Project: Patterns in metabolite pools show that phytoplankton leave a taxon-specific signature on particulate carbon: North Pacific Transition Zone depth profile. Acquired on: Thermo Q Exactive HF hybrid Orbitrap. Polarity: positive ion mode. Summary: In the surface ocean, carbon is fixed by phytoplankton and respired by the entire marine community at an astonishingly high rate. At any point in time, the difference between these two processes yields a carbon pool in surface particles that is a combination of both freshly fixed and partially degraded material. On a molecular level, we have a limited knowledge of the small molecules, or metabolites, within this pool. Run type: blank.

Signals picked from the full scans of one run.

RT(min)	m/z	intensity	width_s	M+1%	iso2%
4.33	594.241	4.0e4	15	-	-
4.33	301.176	3.4e4	18	-	-
4.35	373.963	4.9e4	58	-	-
4.35	152.071	4.5e4	124	-	-
4.35	405.135	4.3e4	21	-	-
4.35	500.193	4.1e4	20	-	-
4.35	110.080	3.9e4	15	-	-
4.35	131.163	3.9e4	11	-	-
4.35	156.113	3.8e4	5	-	-
4.35	339.264	3.6e4	9	-	-
4.35	120.102	3.6e4	7	-	-
4.35	456.156	3.6e4	7	-	-
4.35	382.200	3.6e4	15	-	-
4.35	164.071	3.4e4	30	-	-
4.36	456.885	9.5e4	137	-	-
4.36	458.883	8.9e4	68	-	-
4.36	85.085	8.5e4	481	-	-
4.36	105.045	4.9e4	291	-	-
4.36	115.095	3.8e4	31	-	-
4.36	209.129	3.5e4	5	-	-
4.36	328.202	3.4e4	31	-	-
4.36	353.353	3.3e4	19	-	-
4.36	143.154	3.3e4	6	-	-
4.36	130.061	3.2e4	7	-	-
4.38	196.145	4.6e4	88	-	-
4.38	226.108	3.9e4	18	-	-
4.38	190.050	3.8e4	57	-	-
4.38	194.093	3.7e4	117	-	-
4.38	280.121	3.4e4	16	-	-
4.38	167.101	3.4e4	5	-	-
4.38	146.081	3.4e4	24	-	-
4.41	177.102	3.5e4	10	-	-
4.47	112.062	9.9e4	14	-	-
4.48	141.047	8.8e4	22	-	-
4.48	284.295	3.6e4	48	-	-
4.50	270.134	7.1e4	36	-	-
4.50	481.188	4.7e4	21	-	-
4.50	280.170	3.4e4	28	-	-
4.50	251.985	3.3e4	18	-	-
4.50	316.285	3.3e4	24	-	-
4.50	275.937	3.2e4	14	-	-
4.51	189.124	5.2e4	61	-	-
4.51	149.060	4.3e4	6	-	-
4.51	133.076	3.8e4	48	-	-
4.51	226.108	3.6e4	15	-	-
4.53	283.283	7.1e4	184	-	-
4.53	177.033	4.0e4	11	-	-
4.53	177.077	3.7e4	33	-	-
4.53	176.093	3.6e4	8	-	-
4.53	183.113	3.4e4	49	-	-
4.53	383.399	3.2e4	5	-	-
4.54	484.177	1.0e5	25	-	-
4.54	127.033	8.1e4	19	-	-
4.54	269.101	7.7e4	24	-	-
4.54	229.119	5.5e4	107	-	-
4.54	174.103	4.5e4	70	-	-
4.54	323.175	4.3e4	8	-	-
4.54	93.045	4.2e4	20	-	-
4.54	114.055	3.8e4	25	-	-
4.54	187.098	3.8e4	12	-	-
4.54	161.096	3.3e4	7	-	-
4.56	518.085	5.1e4	15	-	-
4.56	100.059	4.1e4	81	-	-
4.58	154.061	3.5e4	45	-	-
4.59	117.103	3.5e4	23	-	-
4.61	232.154	7.4e4	24	-	-
4.61	547.816	3.6e4	17	-	-
4.61	199.049	3.4e4	19	-	-
4.61	342.218	3.2e4	13	-	-
4.61	233.096	3.2e4	10	-	-
4.62	445.667	9.3e4	41	-	-
4.62	131.163	3.7e4	15	-	-
4.62	165.139	3.5e4	8	-	-
4.62	201.113	3.3e4	12	-	-
4.62	272.150	3.2e4	12	-	-
4.62	211.108	3.2e4	7	-	-
4.64	249.091	5.5e4	15	-	-
4.64	180.045	4.0e4	36	-	-
4.64	288.144	3.8e4	18	-	-
4.65	177.102	4.0e4	5	-	-
4.65	145.097	3.8e4	25	-	-
4.65	147.055	3.7e4	17	-	-
4.65	106.053	3.6e4	28	-	-
4.65	196.145	3.5e4	7	-	-
4.65	197.129	3.1e4	6	-	-
4.67	146.081	3.6e4	20	-	-
4.67	148.039	3.1e4	12	-	-
4.68	104.107	6.8e4	77	-	-
4.68	211.300	3.6e4	11	-	-
4.68	107.050	3.2e4	8	-	-
4.70	313.044	3.8e4	14	-	-
4.70	323.175	3.3e4	18	-	-
4.71	297.160	5.3e4	67	-	-
4.71	336.326	5.0e4	128	-	-
4.73	447.095	5.6e4	15	-	-
4.73	164.093	3.5e4	28	-	-
4.73	140.071	3.3e4	6	-	-
4.74	348.154	6.1e4	15	-	-
4.74	209.103	4.7e4	31	-	-
4.76	177.088	5.8e4	16	-	-
4.76	332.186	4.3e4	152	-	-
4.76	486.845	3.7e4	25	-	-
4.77	119.035	1.2e5	16	-	-
4.77	394.189	4.3e4	68	-	-
4.77	249.185	4.0e4	45	-	-
4.77	353.353	3.6e4	19	-	-
4.77	100.051	3.3e4	26	-	-
4.77	209.013	3.3e4	9	-	-
4.79	386.042	1.6e5	15	-	-
4.79	243.149	1.1e5	283	-	-
4.79	239.010	7.0e4	15	-	-
4.79	431.100	5.7e4	15	-	-
4.79	158.081	4.5e4	25	-	-
4.79	193.144	3.8e4	64	-	-
4.79	108.056	3.7e4	58	-	-
4.79	149.060	3.6e4	14	-	-
4.79	350.612	3.6e4	5	-	-
4.79	319.100	3.6e4	5	-	-
4.79	262.144	3.5e4	47	-	-
4.79	314.908	3.1e4	9	-	-
4.80	550.709	2.1e5	50	-	-
4.80	160.062	4.8e4	18	-	-
4.80	219.134	4.1e4	30	-	-
4.80	135.092	3.3e4	8	-	-
4.80	226.180	3.1e4	10	-	-
4.80	97.065	3.1e4	12	-	-
4.82	110.080	4.7e4	57	-	-
4.82	227.515	3.9e4	26	-	-
4.83	283.166	4.6e4	14	-	-
4.83	383.400	3.7e4	37	-	-
4.83	349.145	3.6e4	8	-	-
4.83	93.045	3.5e4	12	-	-
4.83	182.081	3.5e4	10	-	-
4.83	189.961	3.2e4	7	-	-
4.85	198.080	5.0e4	14	-	-
4.85	301.176	3.5e4	22	-	-
4.85	177.102	3.4e4	15	-	-
4.85	143.154	3.3e4	26	-	-
4.86	150.091	4.0e4	53	-	-
4.86	411.780	4.0e4	11	-	-
4.86	114.055	3.5e4	22	-	-
4.86	358.171	3.3e4	20	-	-
4.88	276.108	5.5e4	34	-	-
4.88	180.045	3.5e4	13	-	-
4.89	150.103	1.1e5	492	-	-
4.89	167.101	3.5e4	39	-	-
4.91	73.077	4.3e4	70	-	-
4.91	60.082	3.8e4	75	-	-
4.92	144.077	3.4e4	32	-	-
4.92	115.095	3.3e4	11	-	-
4.92	280.121	3.3e4	12	-	-
4.94	100.040	7.1e4	33	-	-
4.94	297.160	5.0e4	101	-	-
4.94	124.112	4.5e4	5	-	-
4.95	166.975	3.7e4	22	-	-
4.95	302.139	3.7e4	32	-	-
4.95	370.821	3.6e4	23	-	-
4.95	484.058	3.4e4	16	-	-
4.95	135.092	3.1e4	20	-	-
4.97	867.340	6.3e4	101	-	-
4.97	314.145	5.4e4	32	-	-
4.97	211.108	3.4e4	6	-	-
4.98	319.100	4.6e4	14	-	-
4.98	172.170	3.5e4	9	-	-
4.98	272.150	3.5e4	27	-	-
4.98	132.077	3.2e4	21	-	-
5.00	95.086	3.6e4	5	-	-
5.01	216.124	4.5e4	25	-	-
5.01	152.128	4.1e4	29	-	-
5.01	222.124	3.2e4	7	-	-
5.01	367.952	3.1e4	8	-	-
5.03	174.113	6.2e4	80	-	-
5.03	161.096	3.1e4	8	-	-
5.04	114.067	2.0e5	20	-	-
5.04	340.123	6.6e4	75	-	-
5.04	152.057	5.7e4	33	-	-
5.04	260.161	5.2e4	115	-	-
5.04	62.982	4.0e4	74	-	-
5.04	152.118	4.0e4	26	-	-
5.04	188.128	3.2e4	9	-	-
5.06	299.161	3.5e4	19	-	-
5.06	336.148	3.2e4	20	-	-
5.07	170.081	7.5e4	62	-	-
5.07	206.129	3.5e4	30	-	-
5.09	658.251	6.1e4	130	-	-
5.09	166.975	3.9e4	14	-	-
5.09	138.091	3.5e4	34	-	-
5.09	93.045	3.4e4	13	-	-
5.11	176.118	4.2e4	43	-	-
5.11	166.117	3.7e4	11	-	-
5.12	259.100	9.9e4	33	-	-
5.12	176.093	3.7e4	7	-	-
5.12	284.295	3.5e4	15	-	-
5.12	283.166	3.4e4	5	-	-
5.12	225.123	3.3e4	25	-	-
5.12	121.076	3.3e4	17	-	-
5.12	280.121	3.3e4	5	-	-
5.12	209.129	3.2e4	15	-	-
5.12	242.114	3.1e4	16	-	-
5.14	447.160	6.6e4	197	-	-
